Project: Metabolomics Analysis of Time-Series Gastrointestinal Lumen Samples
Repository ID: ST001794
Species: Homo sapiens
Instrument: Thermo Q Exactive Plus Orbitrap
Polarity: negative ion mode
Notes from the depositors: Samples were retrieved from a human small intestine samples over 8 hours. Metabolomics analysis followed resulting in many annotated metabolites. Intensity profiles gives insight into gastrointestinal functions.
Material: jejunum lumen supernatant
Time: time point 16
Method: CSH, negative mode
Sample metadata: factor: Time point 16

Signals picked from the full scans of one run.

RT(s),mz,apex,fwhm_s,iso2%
149,209.9331,1.4e5,9,-
149,414.8861,1.4e5,5,-
149,212.1264,6.0e5,3,-
149,116.9708,2.2e5,7,-
149,469.2640,1.9e5,10,-
149,463.3268,1.8e5,2,-
149,439.3046,1.7e5,2,-
149,197.0472,1.1e5,3,-
149,394.2619,8.9e4,5,-
149,434.9308,8.7e4,3,-
149,212.0137,7.6e5,5,-
149,374.8932,2.0e5,7,-
149,396.9291,1.7e5,9,-
149,223.0189,1.1e5,9,-
149,200.9486,9.2e4,2,-
150,212.0924,3.7e5,8,-
150,184.0420,2.8e5,5,-
150,474.8521,1.2e5,3,-
150,463.2869,9.6e4,2,-
150,212.0515,1.7e5,7,-
150,335.0761,1.6e5,9,-
150,409.2431,1.0e5,6,-
150,201.0241,8.6e4,9,-
151,137.0258,4.2e5,5,-
151,246.9800,1.3e5,4,-
151,175.9515,9.8e4,2,-
151,365.2448,7.3e5,3,-
151,139.0053,2.8e5,4,-
151,220.0188,1.5e5,2,-
151,601.4090,1.5e5,2,-
151,213.0221,1.4e5,5,-
151,213.1350,1.3e5,8,-
151,118.0281,1.3e5,2,-
151,375.2736,2.4e5,3,-
151,143.1061,1.9e5,6,-
152,288.2910,4.7e5,2,-
152,293.1749,4.3e5,3,-
152,382.2293,3.5e5,2,-
153,339.2055,9.2e5,4,-
153,457.2082,5.9e5,2,-
153,419.2818,4.4e5,1,-
153,464.3129,3.6e5,3,-
153,347.2557,6.8e5,4,-
153,343.2645,5.5e5,5,-
153,466.2975,9.1e5,3,-
153,345.2604,7.6e5,5,-
153,365.2562,4.1e5,4,-
154,439.2361,7.9e5,4,-
154,140.8758,4.4e5,3,-
154,140.8786,4.2e5,2,-
154,577.3725,3.2e5,4,-
154,889.7215,4.0e5,4,-
155,303.2322,4.0e5,5,-
156,445.2527,8.7e5,7,-
156,341.2030,3.6e5,2,-
157,212.9264,1.3e5,3,-
157,137.0258,4.3e5,2,-
157,155.0001,3.5e5,28,-
158,215.0032,4.0e5,5,-
158,213.1331,1.6e5,3,-
158,202.9444,2.0e5,2,-
158,124.9667,1.5e5,2,-
159,210.9302,5.0e5,5,-
159,286.9109,4.2e5,4,-
159,155.9453,2.3e5,5,-
159,655.4196,8.0e5,3,13
159,173.9559,4.5e5,6,-
159,137.0258,3.8e5,8,-
159,232.9780,3.7e5,5,-
159,234.9197,2.6e5,5,-
159,116.9708,1.5e5,4,-
159,365.2449,3.1e5,3,-
159,653.4045,1.6e5,3,-
159,375.2736,1.6e5,3,-
159,353.0867,1.1e5,4,-
159,211.0657,1.1e5,5,-
159,175.9516,9.4e4,3,-
160,288.9075,2.5e5,3,-
160,142.9772,2.0e5,5,-
160,310.9010,2.0e5,4,-
160,209.9330,1.0e5,3,-
160,316.9220,9.8e4,4,-
160,393.2832,1.5e5,4,-
160,114.9346,1.4e5,5,-
160,292.9447,1.4e5,7,-
160,491.3188,1.3e5,2,-
160,335.0760,1.1e5,5,-
160,434.9308,9.6e4,5,-
161,166.0314,1.9e5,5,-
161,116.9269,1.3e5,5,-
161,227.2004,1.1e5,4,-
161,474.8516,1.1e5,7,-
161,439.2819,8.9e4,3,-
161,135.0343,1.8e5,2,-
161,265.1469,1.2e5,4,-
161,328.9830,1.1e5,2,-
162,139.0054,4.8e5,5,-
162,299.0048,1.9e5,4,-
162,246.9799,1.8e5,6,-
162,118.0281,1.5e5,3,-
